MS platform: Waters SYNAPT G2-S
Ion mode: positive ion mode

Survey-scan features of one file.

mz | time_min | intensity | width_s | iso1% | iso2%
463.239 | 10.48 | 2.0e2 | 3 | - | -
111.090 | 10.49 | 3.1e2 | 1 | - | -
355.124 | 10.49 | 2.1e2 | 8 | - | -
298.102 | 10.55 | 3.1e2 | 2 | - | -
359.157 | 10.55 | 2.5e2 | 2 | - | -
171.110 | 10.56 | 3.3e2 | 1 | - | -
492.274 | 10.58 | 2.6e2 | 2 | - | -
361.171 | 10.58 | 2.1e2 | 1 | - | -
347.156 | 10.58 | 2.2e2 | 2 | - | -
170.126 | 10.58 | 2.2e2 | 2 | - | -
274.175 | 10.58 | 2.1e2 | 2 | - | -
258.111 | 10.58 | 2.0e2 | 4 | - | -
492.268 | 10.61 | 2.3e2 | 3 | - | -
503.279 | 10.64 | 2.1e2 | 5 | - | -
371.216 | 10.64 | 3.9e2 | 3 | - | -
298.102 | 10.64 | 2.2e2 | 3 | - | -
274.176 | 10.65 | 2.5e2 | 4 | - | -
365.209 | 10.66 | 2.9e2 | 2 | - | -
371.221 | 10.67 | 4.3e2 | 3 | - | -
388.248 | 10.67 | 3.4e2 | 4 | - | -
477.255 | 10.68 | 2.6e2 | 3 | - | -
292.135 | 10.68 | 2.6e2 | 2 | - | -
258.112 | 10.68 | 2.4e2 | 1 | - | -
448.247 | 10.69 | 3.2e2 | 3 | - | -
503.281 | 10.69 | 4.0e2 | 1 | - | -
361.171 | 10.70 | 2.1e2 | 2 | - | -
171.110 | 10.72 | 3.1e2 | 2 | - | -
492.274 | 10.72 | 3.3e2 | 1 | - | -
189.054 | 10.72 | 2.6e2 | 2 | - | -
298.104 | 10.72 | 2.2e2 | 4 | - | -
170.126 | 10.73 | 3.4e2 | 1 | - | -
325.205 | 10.76 | 2.5e2 | 3 | - | -
422.233 | 10.76 | 2.1e2 | 1 | - | -
292.133 | 10.77 | 2.2e2 | 1 | - | -
111.090 | 10.78 | 3.0e2 | 5 | - | -
150.112 | 10.79 | 2.2e2 | 2 | - | -
125.106 | 10.79 | 2.2e2 | 1 | - | -
477.253 | 10.80 | 3.1e2 | 1 | - | -
347.158 | 10.80 | 2.2e2 | 8 | - | -
171.112 | 10.81 | 2.1e2 | 1 | - | -
111.091 | 10.81 | 3.2e2 | 1 | - | -
448.243 | 10.81 | 2.9e2 | 1 | - | -
503.282 | 10.81 | 2.2e2 | 4 | - | -
292.137 | 10.81 | 2.2e2 | 3 | - | -
325.207 | 10.81 | 2.1e2 | 3 | - | -
361.173 | 10.82 | 2.7e2 | 3 | - | -
365.207 | 10.82 | 2.1e2 | 1 | - | -
492.271 | 10.82 | 2.7e2 | 4 | - | -
359.157 | 10.86 | 2.4e2 | 5 | - | -
503.278 | 10.88 | 2.7e2 | 2 | - | -
361.174 | 10.90 | 2.3e2 | 1 | - | -
503.283 | 10.90 | 2.2e2 | 1 | - | -
387.188 | 10.90 | 2.3e2 | 1 | - | -
170.126 | 10.92 | 3.0e2 | 1 | - | -
189.056 | 10.92 | 2.4e2 | 1 | - | -
463.240 | 10.93 | 2.2e2 | 3 | - | -
447.264 | 10.94 | 2.3e2 | 1 | - | -
171.146 | 10.94 | 2.6e2 | 1 | - | -
244.637 | 10.94 | 2.1e2 | 4 | - | -
347.158 | 10.95 | 2.0e2 | 6 | - | -
362.160 | 10.95 | 2.2e2 | 1 | - | -
477.254 | 10.96 | 3.1e2 | 4 | - | -
448.248 | 10.96 | 3.2e2 | 5 | - | -
492.273 | 10.97 | 2.7e2 | 8 | - | -
388.169 | 10.97 | 2.6e2 | 1 | - | -
447.264 | 10.97 | 2.6e2 | 1 | - | -
463.238 | 10.97 | 2.1e2 | 1 | - | -
171.110 | 10.99 | 2.5e2 | 3 | - | -
292.134 | 11.00 | 2.3e2 | 1 | - | -
503.274 | 11.00 | 2.4e2 | 1 | - | -
274.175 | 11.01 | 3.3e2 | 1 | - | -
365.204 | 11.01 | 4.3e2 | 5 | - | -
422.230 | 11.01 | 2.1e2 | 2 | - | -
258.111 | 11.02 | 2.6e2 | 1 | - | -
448.243 | 11.02 | 3.9e2 | 2 | - | -
432.199 | 11.02 | 2.1e2 | 1 | - | -
361.173 | 11.03 | 2.5e2 | 1 | - | -
347.157 | 11.03 | 2.4e2 | 3 | - | -
274.174 | 11.03 | 2.1e2 | 1 | - | -
362.157 | 11.04 | 2.2e2 | 2 | - | -
325.207 | 11.07 | 2.3e2 | 3 | 31 | -
432.197 | 11.08 | 2.5e2 | 1 | - | -
298.103 | 11.08 | 2.2e2 | 3 | - | -
448.236 | 11.09 | 2.1e2 | 1 | - | -
171.146 | 11.09 | 2.4e2 | 2 | - | -
529.292 | 11.09 | 2.1e2 | 2 | - | -
274.173 | 11.10 | 2.4e2 | 1 | - | -
216.063 | 11.10 | 2.2e2 | 1 | - | -
365.204 | 11.12 | 4.4e2 | 1 | - | -
448.240 | 11.12 | 3.7e2 | 1 | - | -
388.172 | 11.12 | 2.3e2 | 3 | - | -
503.281 | 11.12 | 2.1e2 | 1 | - | -
477.253 | 11.13 | 3.5e2 | 2 | - | -
170.126 | 11.13 | 2.4e2 | 3 | - | -
268.175 | 11.14 | 2.2e2 | 1 | - | -
477.259 | 11.16 | 2.5e2 | 2 | 37 | -
258.112 | 11.16 | 2.4e2 | 1 | - | -
274.175 | 11.17 | 2.5e2 | 2 | - | -
331.212 | 11.17 | 2.1e2 | 2 | - | -
189.056 | 11.17 | 3.2e2 | 1 | - | -
359.154 | 11.17 | 2.7e2 | 2 | - | -
347.159 | 11.18 | 3.4e2 | 1 | - | -
634.307 | 11.18 | 2.2e2 | 3 | - | -
244.639 | 11.20 | 2.4e2 | 3 | - | -
463.238 | 11.20 | 2.4e2 | 3 | - | -
492.271 | 11.20 | 3.4e2 | 4 | - | -
447.265 | 11.21 | 2.5e2 | 1 | - | -
292.134 | 11.21 | 2.7e2 | 3 | - | -
325.204 | 11.21 | 2.4e2 | 1 | - | -
171.147 | 11.21 | 2.4e2 | 2 | - | -
171.111 | 11.22 | 2.4e2 | 3 | - | -
477.255 | 11.23 | 3.0e2 | 3 | - | -
361.173 | 11.23 | 2.6e2 | 4 | - | -
503.279 | 11.24 | 3.1e2 | 4 | - | -
306.133 | 11.24 | 2.1e2 | 1 | - | -
359.158 | 11.28 | 2.4e2 | 6 | 39 | -
59.060 | 11.29 | 2.3e2 | 2 | - | -
463.237 | 11.29 | 2.5e2 | 3 | - | -
463.241 | 11.30 | 2.1e2 | 2 | - | -
492.269 | 11.31 | 3.4e2 | 4 | - | -
205.159 | 11.31 | 2.9e2 | 1 | - | -
331.210 | 11.31 | 2.2e2 | 2 | - | -
147.010 | 11.32 | 4.4e2 | 1 | - | -
365.208 | 11.32 | 2.3e2 | 2 | - | -
292.133 | 11.32 | 3.2e2 | 2 | - | -
171.111 | 11.32 | 2.5e2 | 1 | - | -
274.175 | 11.33 | 2.5e2 | 2 | - | -
492.274 | 11.34 | 3.2e2 | 3 | 34 | -
238.641 | 11.36 | 2.1e2 | 1 | - | -
388.171 | 11.36 | 3.6e2 | 2 | - | -
359.158 | 11.36 | 2.8e2 | 2 | - | -
111.090 | 11.37 | 3.1e2 | 1 | - | -
331.207 | 11.39 | 2.8e2 | 1 | - | -
477.255 | 11.39 | 3.8e2 | 2 | - | -
274.176 | 11.39 | 2.7e2 | 1 | - | -
447.263 | 11.40 | 2.6e2 | 1 | - | -
245.141 | 11.40 | 2.4e2 | 1 | - | -
361.171 | 11.40 | 3.5e2 | 2 | - | -
388.172 | 11.41 | 2.4e2 | 2 | - | -
274.172 | 11.42 | 2.4e2 | 1 | - | -
216.067 | 11.43 | 2.2e2 | 1 | - | -
415.246 | 11.44 | 4.0e2 | 3 | - | -
325.207 | 11.45 | 3.1e2 | 4 | - | -
258.108 | 11.45 | 2.2e2 | 2 | - | -
464.246 | 11.46 | 2.1e2 | 1 | - | -
571.304 | 11.47 | 2.3e2 | 3 | - | -
503.278 | 11.50 | 3.5e2 | 6 | - | -
347.158 | 11.51 | 3.0e2 | 1 | - | -
447.264 | 11.51 | 2.4e2 | 3 | - | -
59.060 | 11.51 | 2.2e2 | 5 | - | -
463.238 | 11.53 | 3.1e2 | 7 | 33 | -
170.128 | 11.53 | 2.4e2 | 1 | - | -
359.159 | 11.54 | 2.1e2 | 2 | - | -
244.638 | 11.55 | 2.3e2 | 2 | - | -
359.096 | 11.55 | 2.1e2 | 6 | - | -
292.134 | 11.55 | 3.1e2 | 8 | - | -
170.125 | 11.55 | 2.6e2 | 3 | - | -
325.205 | 11.56 | 2.8e2 | 1 | - | -
503.272 | 11.56 | 4.0e2 | 1 | - | -
274.173 | 11.56 | 2.6e2 | 1 | - | -
59.060 | 11.58 | 2.3e2 | 1 | - | -
361.174 | 11.58 | 2.8e2 | 5 | - | -
558.311 | 11.58 | 2.4e2 | 1 | - | -
464.234 | 11.58 | 2.3e2 | 2 | - | -
529.296 | 11.59 | 2.4e2 | 1 | - | -
388.173 | 11.59 | 2.2e2 | 1 | - | -
359.158 | 11.59 | 3.1e2 | 2 | - | -
325.204 | 11.60 | 2.6e2 | 2 | - | -
477.256 | 11.60 | 3.9e2 | 1 | - | -
365.201 | 11.60 | 2.5e2 | 3 | - | -
388.170 | 11.61 | 2.3e2 | 3 | - | -
258.111 | 11.62 | 2.4e2 | 4 | - | -
489.255 | 11.62 | 2.5e2 | 1 | - | -
492.268 | 11.62 | 3.5e2 | 1 | - | -
331.209 | 11.63 | 3.3e2 | 1 | - | -
447.268 | 11.63 | 2.6e2 | 3 | - | -
244.638 | 11.64 | 2.8e2 | 2 | - | -
274.172 | 11.65 | 3.1e2 | 2 | - | -
448.252 | 11.66 | 3.5e2 | 2 | - | -
171.146 | 11.66 | 2.2e2 | 2 | - | -
463.239 | 11.66 | 2.7e2 | 3 | - | -
359.156 | 11.66 | 2.5e2 | 2 | - | -
170.126 | 11.66 | 2.1e2 | 5 | - | -
238.637 | 11.66 | 3.0e2 | 1 | - | -
433.227 | 11.68 | 2.1e2 | 1 | - | -
421.228 | 11.69 | 4.2e2 | 6 | - | -
268.177 | 11.69 | 3.4e2 | 2 | - | -
292.133 | 11.71 | 3.3e2 | 5 | - | -
447.264 | 11.71 | 2.5e2 | 8 | 46 | -
147.010 | 11.72 | 2.9e2 | 3 | - | -
361.171 | 11.72 | 2.4e2 | 8 | - | -
292.138 | 11.72 | 2.3e2 | 1 | - | -
359.157 | 11.73 | 2.8e2 | 2 | - | -
503.283 | 11.74 | 2.8e2 | 2 | - | -
432.195 | 11.75 | 2.4e2 | 1 | - | -
365.204 | 11.75 | 2.9e2 | 2 | - | -
258.112 | 11.76 | 3.4e2 | 1 | - | -
634.309 | 11.76 | 2.1e2 | 1 | - | -
325.206 | 11.76 | 3.5e2 | 4 | - | -
529.298 | 11.77 | 2.2e2 | 2 | - | -
